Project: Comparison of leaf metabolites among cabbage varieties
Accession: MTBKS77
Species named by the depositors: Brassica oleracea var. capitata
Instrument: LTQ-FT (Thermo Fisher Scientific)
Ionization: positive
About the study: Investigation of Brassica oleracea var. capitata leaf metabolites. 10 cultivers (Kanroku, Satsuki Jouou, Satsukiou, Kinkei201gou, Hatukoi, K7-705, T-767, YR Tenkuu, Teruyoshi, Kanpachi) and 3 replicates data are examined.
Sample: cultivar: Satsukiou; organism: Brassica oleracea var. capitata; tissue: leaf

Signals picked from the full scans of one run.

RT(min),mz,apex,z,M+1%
54.55,308.000,3.8e4,-,-
54.55,926.585,3.2e4,1,65
54.55,188.019,2.0e4,-,-
54.55,864.654,1.1e4,-,-
54.55,931.540,9.9e3,-,-
54.58,1382.399,8.7e3,-,-
54.61,777.233,9.3e3,1,69
54.61,686.483,8.8e3,-,-
54.64,850.252,2.0e4,-,-
54.67,309.997,2.5e4,-,-
54.67,708.467,1.1e4,-,-
54.67,1444.404,1.1e4,-,-
54.67,703.213,1.0e4,-,-
54.73,584.473,1.1e4,-,-
54.76,999.289,1.2e4,1,53
54.76,494.120,1.1e4,-,-
54.76,924.271,1.1e4,-,-
54.76,852.249,1.1e4,-,-
54.76,873.581,9.4e3,-,-
54.78,380.027,1.8e4,-,-
54.78,1134.748,1.1e4,-,-
54.81,842.672,5.2e4,1,49
54.84,844.689,3.9e4,1,54
54.84,1139.579,1.3e4,-,-
54.87,1114.729,1.1e4,-,-
54.87,1140.621,8.6e3,-,-
54.87,496.117,8.6e3,-,-
54.90,1219.779,1.4e4,-,-
54.90,266.232,1.3e4,-,-
54.90,934.647,1.2e4,-,-
54.93,998.290,1.2e4,-,-
54.96,235.165,1.6e4,-,-
54.96,885.553,8.9e3,-,-
55.05,188.016,5.3e4,-,-
55.05,188.019,5.0e4,-,-
55.05,380.022,4.8e4,-,-
55.05,469.354,3.6e4,-,-
55.05,379.034,3.1e4,-,-
55.05,189.015,2.7e4,-,-
55.05,188.021,2.4e4,-,-
55.05,117.589,2.0e4,-,-
55.05,215.849,1.5e4,-,-
55.08,641.271,5.0e4,-,-
55.08,378.018,4.5e4,-,-
55.08,188.017,3.4e4,-,-
55.08,270.307,2.8e4,-,-
55.08,189.014,1.6e4,-,-
55.08,378.015,1.5e4,-,-
55.08,810.977,1.3e4,-,-
55.10,810.340,4.4e4,2,92
55.10,810.454,3.8e4,2,88
55.10,188.021,2.5e4,-,-
55.10,380.025,1.8e4,-,-
55.10,305.143,1.7e4,-,-
55.10,189.020,1.4e4,-,-
55.13,405.210,2.9e4,-,-
55.13,405.461,2.6e4,-,-
55.13,1080.221,2.2e4,3,243
55.13,1124.723,1.8e4,-,-
55.13,117.590,1.7e4,-,-
55.13,203.096,1.7e4,-,-
55.13,405.468,1.3e4,-,-
55.13,550.852,1.1e4,-,-
55.15,1114.553,5.9e4,2,133
55.15,304.636,3.5e4,-,-
55.15,189.018,3.3e4,-,-
55.15,818.396,3.1e4,-,-
55.15,312.998,3.0e4,-,-
55.15,610.306,3.0e4,-,-
55.15,811.878,2.8e4,-,-
55.15,640.287,2.6e4,-,-
55.15,657.266,2.3e4,-,-
55.15,1114.991,2.1e4,-,-
55.15,405.219,1.8e4,-,-
55.15,818.371,1.6e4,2,89
55.15,304.629,1.5e4,-,-
55.15,154.000,1.5e4,-,-
55.15,223.446,1.4e4,-,-
55.15,117.591,1.0e4,-,-
55.15,608.266,1.0e4,-,-
55.15,307.988,1.0e4,-,-
55.18,236.182,3.1e4,-,-
55.18,117.590,1.9e4,-,-
55.20,304.634,4.6e4,-,-
55.20,834.408,3.4e4,-,-
55.20,405.447,3.2e4,-,-
55.20,311.988,2.7e4,-,-
55.20,1495.844,2.5e4,-,-
55.20,1102.619,2.0e4,-,-
55.20,153.998,1.9e4,-,-
55.20,1081.558,1.6e4,-,-
55.20,117.590,1.6e4,-,-
55.20,154.997,1.5e4,-,-
55.23,311.992,3.3e4,-,-
55.23,818.899,2.3e4,-,-
55.23,551.330,9.8e3,-,-
55.28,265.953,2.3e4,-,-
55.28,307.989,1.8e4,-,-
55.28,405.213,1.6e4,-,-
55.28,154.001,1.5e4,-,-
55.31,267.950,3.7e4,-,-
55.31,313.992,1.4e4,-,-
55.31,236.180,1.3e4,-,-
55.44,304.641,5.7e4,-,-
55.44,380.032,4.4e4,-,-
55.44,1101.557,8.8e3,-,-
55.46,304.646,2.2e4,2,56
55.46,269.948,1.8e4,-,-
55.46,405.698,1.8e4,-,-
55.46,310.994,1.7e4,-,-
55.46,570.827,1.5e4,-,-
55.46,154.997,1.2e4,-,-
55.46,378.025,1.2e4,-,-
55.46,1124.758,1.0e4,-,-
55.46,1115.025,1.0e4,-,-
55.46,625.252,9.2e3,-,-
55.49,609.230,1.6e4,-,-
55.51,154.000,2.5e4,-,-
55.51,269.948,2.0e4,-,-
55.51,309.986,1.8e4,-,-
55.51,154.999,1.4e4,-,-
55.51,308.977,1.3e4,-,-
55.51,497.746,1.3e4,-,-
55.51,835.413,1.2e4,-,-
55.51,609.219,1.2e4,-,-
55.51,405.205,1.1e4,-,-
55.51,203.096,1.1e4,-,-
55.51,1217.520,1.1e4,-,-
55.51,562.335,8.6e3,-,-
55.51,541.275,8.5e3,-,-
55.56,309.986,1.3e4,-,-
55.56,155.000,1.0e4,-,-
55.69,534.937,2.3e4,3,52
55.69,154.001,2.3e4,-,-
55.69,540.956,8.5e3,-,-
55.74,811.901,2.8e4,-,-
55.74,269.948,1.8e4,-,-
55.74,267.949,1.6e4,-,-
55.77,304.634,4.0e4,-,-
55.77,311.992,3.4e4,-,-
55.77,1101.626,3.3e4,1,46
55.77,311.988,2.8e4,1,24
55.77,1104.707,2.7e4,-,-
55.77,310.997,1.8e4,-,-
55.77,154.997,1.5e4,-,-
55.77,533.265,1.2e4,-,-
55.77,154.998,9.9e3,-,-
55.77,155.000,8.5e3,-,-
55.79,626.345,1.3e4,-,-
55.79,540.593,1.0e4,-,-
55.84,236.184,5.3e4,-,-
55.84,153.998,2.1e4,-,-
55.84,310.994,1.6e4,-,-
55.84,378.025,1.4e4,-,-
55.84,223.442,1.2e4,-,-
55.84,308.977,1.2e4,-,-
55.84,203.089,1.0e4,-,-
55.84,304.628,9.3e3,-,-
55.84,818.436,9.1e3,-,-
55.84,1118.649,9.1e3,-,-
55.84,819.397,9.0e3,-,-
55.92,154.001,1.5e4,-,-
55.95,609.229,1.6e4,-,-
55.95,309.986,1.4e4,-,-
55.95,313.991,1.3e4,-,-
55.97,307.989,2.0e4,-,-
56.05,269.948,1.8e4,-,-
56.05,810.979,1.2e4,-,-
56.05,405.712,9.0e3,-,-
56.08,1101.632,3.3e4,1,53
56.08,154.001,1.9e4,-,-
56.08,810.303,1.0e4,2,64
56.08,609.324,9.6e3,-,-
56.08,562.345,9.1e3,-,-
56.10,541.282,3.6e4,-,-
56.10,311.992,2.7e4,-,-
56.10,405.460,2.5e4,-,-
56.10,612.289,2.5e4,-,-
56.10,551.854,2.4e4,-,-
56.10,203.096,1.2e4,-,-
56.10,642.275,1.1e4,-,-
56.10,154.999,1.1e4,-,-
56.10,154.997,1.0e4,-,-
56.10,555.308,1.0e4,-,-
56.10,540.624,1.0e4,-,-
56.10,611.263,1.0e4,-,-
56.10,1122.551,9.8e3,2,94
56.10,608.266,9.2e3,-,-
56.13,810.340,5.9e4,2,81
56.13,235.183,5.1e4,-,-
56.13,405.210,3.7e4,-,-
56.13,304.645,2.5e4,-,-
56.13,309.986,2.1e4,-,-
56.13,812.922,1.1e4,-,-
56.13,405.218,9.6e3,-,-
56.13,497.747,9.5e3,-,-
56.13,203.094,9.1e3,-,-
56.13,405.456,8.8e3,-,-
56.13,1217.519,8.7e3,-,-
56.20,235.176,3.3e4,-,-
56.20,308.977,1.4e4,-,-
56.20,1220.565,1.1e4,-,-
56.20,1336.876,8.6e3,-,-
56.25,378.029,1.0e4,-,-
56.35,551.352,5.3e4,-,-
56.35,154.000,3.4e4,-,-
56.35,834.912,3.3e4,-,-
56.35,1123.720,2.2e4,-,-
56.35,154.999,1.9e4,-,-
56.35,609.220,1.4e4,-,-
56.35,535.273,1.2e4,-,-
56.35,540.623,9.7e3,-,-
56.35,562.338,9.5e3,-,-
56.35,555.308,8.9e3,-,-
56.35,609.209,8.8e3,-,-
56.38,405.461,2.6e4,-,-
56.38,810.477,1.2e4,-,-
56.38,154.002,9.2e3,-,-
56.41,818.378,9.1e3,-,-
56.43,308.004,5.5e4,-,-
56.43,235.179,4.9e4,-,-
56.54,312.998,3.9e4,-,-
56.54,269.948,1.9e4,-,-
56.54,405.218,1.3e4,-,-
56.54,626.345,1.2e4,-,-
56.54,829.391,1.1e4,-,-
56.54,1218.521,1.0e4,-,-
56.56,310.002,5.9e4,-,-
56.56,235.183,3.9e4,-,-
56.56,154.001,3.0e4,-,-
56.56,311.999,2.0e4,-,-
56.56,570.828,1.6e4,-,-
56.56,154.999,1.4e4,-,-
56.56,310.005,1.3e4,-,-
56.56,378.040,1.2e4,-,-
56.64,307.989,2.3e4,-,-
56.64,154.001,2.3e4,-,-
56.64,609.229,2.2e4,-,-
56.64,269.948,1.8e4,-,-
56.64,309.986,1.8e4,-,-
56.64,562.344,9.7e3,-,-
56.64,381.035,8.5e3,-,-
56.66,153.999,1.1e4,-,-
56.88,312.998,2.7e4,-,-
